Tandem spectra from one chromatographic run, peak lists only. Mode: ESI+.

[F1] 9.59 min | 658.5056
#peak_mz	RelativeIntensity
656.5068	553
547.4039	461
546.5093	438
546.4217	880
546.3806	816
546.3400	1000
490.2968	392
469.1822	438
434.2357	429
301.1090	369
283.2641	378
227.0925	618
207.0556	410
204.1642	558
191.1614	364
184.1158	456
178.1789	401
165.1524	387
162.0709	369
156.1635	488
155.0674	415
135.1278	401

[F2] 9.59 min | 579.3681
#peak_mz	RelativeIntensity
577.4789	210
577.4354	172
576.5152	300
454.2271	192
453.2240	305
453.2022	344
335.7309	120
327.0802	1000
310.2986	168
291.1065	189
283.2858	123
253.1823	120
251.0371	175
218.1465	128
218.1230	120
159.1151	146
151.1479	135
149.0940	170
133.0919	254
109.0975	180
109.0627	146
102.0510	138

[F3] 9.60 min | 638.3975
#peak_mz	RelativeIntensity
635.5095	100
580.3479	325
579.3581	547
454.2092	227
453.2268	583
407.3669	103
334.2376	95
327.0742	1000
284.3006	89
277.2937	90
265.1333	126
264.1177	510
262.0966	151
238.1069	87
236.1320	177
225.0782	168
203.1151	100
192.1343	218
190.1194	132
163.1153	109
138.0987	102
101.0990	96

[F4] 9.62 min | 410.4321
#peak_mz	RelativeIntensity
408.4141	36
327.3503	148
326.3405	194
325.3435	23
325.2827	26
286.2914	22
286.2043	24
285.2965	207
284.2897	1000
256.2763	26
239.1919	27
207.0976	23
206.0913	43
187.1494	35
186.1876	33
168.0838	31
149.1326	28
125.0193	27
114.0836	49
113.0211	25
108.0627	27
102.0850	44

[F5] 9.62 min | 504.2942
#peak_mz	RelativeIntensity
427.3501	46
414.3492	39
380.4045	37
251.0436	77
245.2252	46
245.1931	52
221.2276	59
170.9889	86
169.9923	110
168.9923	145
167.9930	1000
151.1146	53
137.0947	45
133.9381	38
133.1061	42
131.0963	56
124.0214	47
123.1184	51
123.0664	44
121.0659	47
113.0551	61
111.1175	50

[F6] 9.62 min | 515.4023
#peak_mz	RelativeIntensity
515.4080	1000
512.5121	168
512.4811	103
490.5093	172
485.3900	234
484.3289	308
483.3965	743
483.3629	627
454.4706	140
437.3720	121
373.2111	123
364.2588	269
351.2638	148
321.2621	191
262.2786	162
259.2420	121
259.0846	133
256.1969	154
232.1408	185
231.0671	177
165.0462	101
153.0214	148

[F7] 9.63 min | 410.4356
#peak_mz	RelativeIntensity
408.4012	35
365.2182	31
327.3390	35
326.3473	80
326.3253	57
286.3256	77
285.2990	409
285.2403	35
284.2945	1000
283.8210	34
256.2623	102
208.1012	51
206.0947	123
189.1433	33
144.1921	45
135.1403	33
135.1118	45
126.1030	68
123.1224	35
121.0894	36
109.0990	41
109.0689	60

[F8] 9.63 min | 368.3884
#peak_mz	RelativeIntensity
368.3834	1000
366.3687	64
359.9185	59
336.2140	63
285.2936	75
284.2890	368
228.2107	57
212.9726	65
212.2171	47
199.9595	40
161.1295	42
144.1195	46
116.1100	130
102.0809	49

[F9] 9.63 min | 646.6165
#peak_mz	RelativeIntensity
601.5244	83
520.3463	57
366.3865	57
366.3234	55
365.4305	128
365.3640	277
365.3313	232
364.3538	1000
364.2368	53
319.0630	55
287.1642	62
282.2770	60
271.1361	58
257.2205	63
232.0498	51
217.1198	59
177.0914	63
137.0861	75
121.1035	58
111.0803	59
109.1016	91
108.0366	69

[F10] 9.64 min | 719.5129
#peak_mz	RelativeIntensity
719.5129	1000
710.6014	108
613.3264	123
594.3621	116
593.3724	885
580.3811	207
580.3519	172
579.5386	109
579.3622	484
551.3030	151
467.2348	426
454.2072	149
453.2143	583
411.1927	116
329.2335	125
328.0695	152
327.0692	452
298.2768	136
252.0470	109
211.0326	113
191.1791	106
125.0919	118

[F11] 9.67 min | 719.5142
#peak_mz	RelativeIntensity
719.5126	1000
717.5431	242
623.5056	114
594.3834	197
593.3774	876
581.3557	130
580.3663	340
579.3720	514
467.2797	190
467.2348	389
454.2346	225
454.2014	122
453.2248	537
328.0757	180
327.0782	724
257.0883	114
193.1314	114
163.1148	157
161.1220	117
121.1159	145
121.0724	146
109.1056	125

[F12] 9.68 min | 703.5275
#peak_mz	RelativeIntensity
701.5801	235
623.0463	184
497.3726	157
464.2336	164
436.2252	198
425.3182	380
354.2718	221
337.2314	832
306.2794	172
279.2293	235
266.0912	161
265.1705	341
205.1877	186
193.1183	288
191.1856	198
184.0712	393
181.0919	233
178.0914	209
177.0856	1000
171.0282	200
147.1197	354
100.9809	190

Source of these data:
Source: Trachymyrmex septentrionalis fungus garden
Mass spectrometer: maXis
Study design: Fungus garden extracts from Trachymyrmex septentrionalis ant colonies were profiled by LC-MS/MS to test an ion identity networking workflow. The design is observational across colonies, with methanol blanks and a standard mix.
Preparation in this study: Fungus gardens extracted with dichloromethane:methanol 2:1; UltiMate 3000 UPLC, Kinetex C18 1.7 um 50x2.1 mm column, maXis Q-TOF, ESI positive.
This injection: method: reverse phase C18, ESI positive, maXis Q-TOF; extract: dichloromethane-methanol 2:1; material: fungus garden; latitude and longitude as deposited: 33.08 N, 81.77 W
Title: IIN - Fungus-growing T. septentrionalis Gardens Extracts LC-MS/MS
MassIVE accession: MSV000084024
